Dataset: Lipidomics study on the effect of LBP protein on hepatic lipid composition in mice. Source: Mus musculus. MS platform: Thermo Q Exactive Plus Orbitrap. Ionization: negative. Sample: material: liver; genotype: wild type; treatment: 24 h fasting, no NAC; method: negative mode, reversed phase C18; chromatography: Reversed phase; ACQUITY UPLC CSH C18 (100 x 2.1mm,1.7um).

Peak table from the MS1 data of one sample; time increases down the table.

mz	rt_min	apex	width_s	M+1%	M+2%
761.409	11.14	8.8e4	9	-	-
257.939	11.14	7.6e4	62	-	-
782.571	11.17	6.2e5	7	58	-
825.604	11.17	4.9e5	6	-	-
248.961	11.17	2.3e5	12	-	-
1336.035	11.17	1.4e5	8	100	-
763.407	11.17	1.3e5	8	-	-
316.948	11.17	1.2e5	10	-	-
277.144	11.17	8.7e4	8	-	-
894.549	11.17	8.0e4	42	-	-
230.020	11.17	7.3e4	12	-	-
747.520	11.17	6.5e4	11	-	-
741.528	11.17	6.5e4	10	-	-
314.242	11.17	5.8e4	42	-	-
247.118	11.17	5.4e4	42	-	-
717.441	11.19	6.1e5	11	58	-
816.613	11.19	5.8e5	7	-	-
772.578	11.19	5.6e5	14	-	-
299.919	11.19	1.1e5	51	-	-
779.402	11.19	1.0e5	7	-	-
793.396	11.19	8.6e4	12	77	-
859.532	11.19	8.0e4	14	-	-
210.060	11.19	8.0e4	8	-	-
572.482	11.19	7.0e4	21	-	-
211.097	11.19	6.6e4	44	-	-
1211.751	11.21	8.1e5	34	69	-
880.529	11.21	4.7e5	7	42	16
590.552	11.21	2.6e5	7	-	-
266.151	11.21	2.3e5	21	-	-
1501.185	11.21	2.1e5	4	-	-
948.518	11.21	2.0e5	7	-	-
255.233	11.21	1.8e5	180	-	-
888.573	11.21	1.6e5	7	50	-
829.530	11.21	1.4e5	5	-	-
874.514	11.21	1.3e5	7	-	-
828.516	11.21	1.1e5	5	-	-
677.492	11.21	1.0e5	5	56	-
658.543	11.21	7.3e4	12	-	-
899.584	11.21	6.2e4	36	-	-
280.236	11.21	5.7e4	43	-	-
862.558	11.23	1.0e6	7	48	-
817.615	11.23	9.2e5	8	56	21
868.611	11.23	4.3e5	5	53	-
698.549	11.23	2.6e5	5	42	-
704.546	11.23	2.4e5	7	-	-
714.544	11.23	2.0e5	10	50	-
616.568	11.23	1.7e5	8	49	-
731.527	11.23	1.7e5	5	-	-
731.565	11.23	1.4e5	8	-	-
730.527	11.23	1.3e5	7	-	-
918.660	11.23	1.2e5	7	-	-
922.581	11.23	9.8e4	39	-	-
353.200	11.23	6.4e4	15	-	-
805.644	11.26	6.4e5	7	55	-
703.508	11.26	3.5e5	5	53	35
930.547	11.26	2.4e5	5	54	-
713.537	11.26	1.2e5	8	-	-
701.585	11.26	8.8e4	7	-	-
338.197	11.26	6.6e4	56	-	-
892.644	11.28	5.4e5	8	57	24
757.545	11.28	2.9e5	7	42	-
906.636	11.28	1.6e5	4	-	-
870.548	11.28	8.1e4	12	-	-
914.606	11.28	7.6e4	18	-	-
697.498	11.28	5.4e4	12	-	-
1483.405	11.30	2.6e5	5	58	-
1550.893	11.30	2.2e5	7	90	41
775.516	11.30	7.4e4	12	-	-
842.629	11.32	1.0e6	7	-	-
869.649	11.32	5.4e5	5	55	-
1127.733	11.32	4.8e5	7	70	27
838.560	11.32	3.5e5	21	39	15
920.645	11.32	3.2e5	7	61	-
943.648	11.32	2.4e5	6	-	-
1002.711	11.32	1.3e5	5	-	-
232.931	11.32	1.0e5	42	-	-
773.580	11.32	9.6e4	7	-	-
862.633	11.32	5.9e4	7	-	-
214.997	11.32	5.7e4	34	-	-
875.687	11.35	1.0e6	7	50	15
680.563	11.35	7.8e5	14	41	-
911.649	11.35	7.7e5	7	60	17
756.577	11.35	6.8e5	7	44	11
727.600	11.35	3.0e5	4	39	-
1034.738	11.35	2.9e5	6	56	-
979.636	11.35	1.8e5	7	51	-
783.636	11.35	1.4e5	7	-	-
642.583	11.35	1.2e5	6	-	-
213.113	11.35	1.0e5	105	-	-
210.915	11.35	1.0e5	6	-	-
835.630	11.35	8.7e4	6	-	-
1237.763	11.35	7.6e4	39	73	-
591.443	11.35	7.2e4	6	-	-
730.600	11.35	6.0e4	7	-	-
209.081	11.35	5.4e4	35	-	-
857.675	11.37	6.8e5	7	49	18
826.642	11.37	4.4e5	7	45	-
976.695	11.37	1.8e5	6	86	-
689.537	11.37	7.6e4	11	-	-
736.565	11.37	6.7e4	6	-	-
755.578	11.37	6.2e4	8	-	-
828.594	11.39	1.1e6	7	52	-
733.544	11.39	8.5e5	7	45	11
849.671	11.39	7.8e5	7	45	12
885.633	11.39	7.1e5	7	51	-
884.639	11.39	2.5e5	10	-	-
669.513	11.39	2.3e5	7	38	-
732.548	11.39	1.9e5	10	-	-
953.620	11.39	1.8e5	7	49	-
679.510	11.39	1.5e5	7	-	-
1008.721	11.39	1.1e5	5	-	-
204.411	11.39	8.6e4	6	-	-
1021.608	11.39	6.7e4	7	-	-
743.457	11.39	6.0e4	15	-	-
215.022	11.39	6.0e4	31	-	-
473.283	11.39	5.7e4	40	-	-
1263.832	11.42	4.3e5	7	72	34
866.628	11.42	3.8e5	7	53	-
1279.825	11.42	2.2e5	7	69	-
757.623	11.42	1.3e5	7	-	-
807.617	11.42	1.1e5	7	-	-
761.595	11.42	1.1e5	6	69	-
766.573	11.42	9.2e4	10	-	-
344.135	11.42	6.5e4	39	-	-
846.623	11.44	6.7e5	8	48	16
870.563	11.44	6.4e5	7	46	20
938.552	11.44	1.9e5	7	39	-
221.118	11.44	6.3e4	42	-	-
860.538	11.44	5.4e4	11	68	-
846.564	11.46	7.0e5	7	53	-
890.640	11.46	6.2e5	7	56	-
910.657	11.46	4.4e5	8	-	-
1219.805	11.46	2.6e5	6	84	34
808.585	11.46	2.2e5	11	-	-
914.553	11.46	2.2e5	7	56	-
982.541	11.46	7.3e4	8	-	-
1184.721	11.46	5.7e4	36	-	-
740.560	11.46	5.4e4	7	-	-
629.548	11.49	1.1e6	7	42	8
680.544	11.49	8.0e5	6	43	-
726.536	11.49	6.3e5	7	50	-
609.558	11.49	2.4e5	7	-	-
624.558	11.49	2.4e5	6	-	-
869.678	11.49	2.2e5	6	47	-
566.552	11.49	1.3e5	6	-	-
873.673	11.49	8.7e4	11	46	-
787.610	11.49	6.1e4	10	-	-
897.638	11.49	5.7e4	7	-	-
599.530	11.49	5.6e4	9	-	-
792.613	11.51	9.8e5	7	43	12
1161.735	11.51	5.3e5	32	65	23
752.561	11.51	3.8e5	6	-	-
860.600	11.51	8.3e4	9	55	-
1193.790	11.53	3.3e5	7	78	27
755.565	11.53	1.2e5	7	-	-
847.662	11.53	1.1e5	7	46	-
708.615	11.58	6.0e5	7	44	-
698.587	11.58	3.4e5	7	65	38
1178.779	11.58	2.5e5	7	69	34
894.661	11.58	1.7e5	10	71	-
819.633	11.58	1.5e5	7	28	-
725.606	11.58	1.5e5	6	-	-
776.603	11.58	1.0e5	6	-	-
783.561	11.58	7.3e4	6	-	-
757.544	11.60	8.4e5	7	44	-
703.508	11.60	4.4e5	7	51	39
656.585	11.60	3.6e5	7	45	-
682.600	11.60	2.7e5	7	42	-
756.544	11.60	2.1e5	6	-	-
1103.733	11.60	2.1e5	8	73	34
730.526	11.60	1.7e5	7	54	-
646.555	11.60	1.4e5	7	-	-
673.574	11.60	1.3e5	7	51	-
672.571	11.60	1.1e5	6	-	-
1183.716	11.60	8.2e4	38	-	-
1236.752	11.60	8.0e4	18	-	-
767.458	11.60	8.0e4	6	-	-
729.523	11.60	7.8e4	7	-	-
902.515	11.60	7.1e4	38	-	-
724.571	11.60	5.9e4	9	-	-
868.644	11.63	7.8e5	8	53	19
695.528	11.63	4.4e5	7	46	-
872.580	11.63	2.5e5	11	45	19
1152.763	11.63	1.8e5	7	78	-
802.640	11.63	1.1e5	7	-	-
694.529	11.63	8.0e4	6	-	-
712.566	11.63	8.0e4	6	-	-
1485.924	11.63	7.7e4	7	-	-
940.567	11.63	7.3e4	13	-	-
936.630	11.63	7.1e4	6	-	-
960.671	11.63	6.1e4	7	-	-
1053.718	11.63	5.8e4	10	-	-
1209.732	11.65	6.3e5	23	67	-
640.545	11.65	4.2e5	6	-	-
664.592	11.65	2.7e5	7	41	-
1277.719	11.65	2.0e5	20	51	27
848.580	11.65	1.5e5	6	48	-
718.564	11.65	1.3e5	7	-	-
820.587	11.65	1.0e5	7	-	-
916.567	11.65	6.5e4	9	-	-
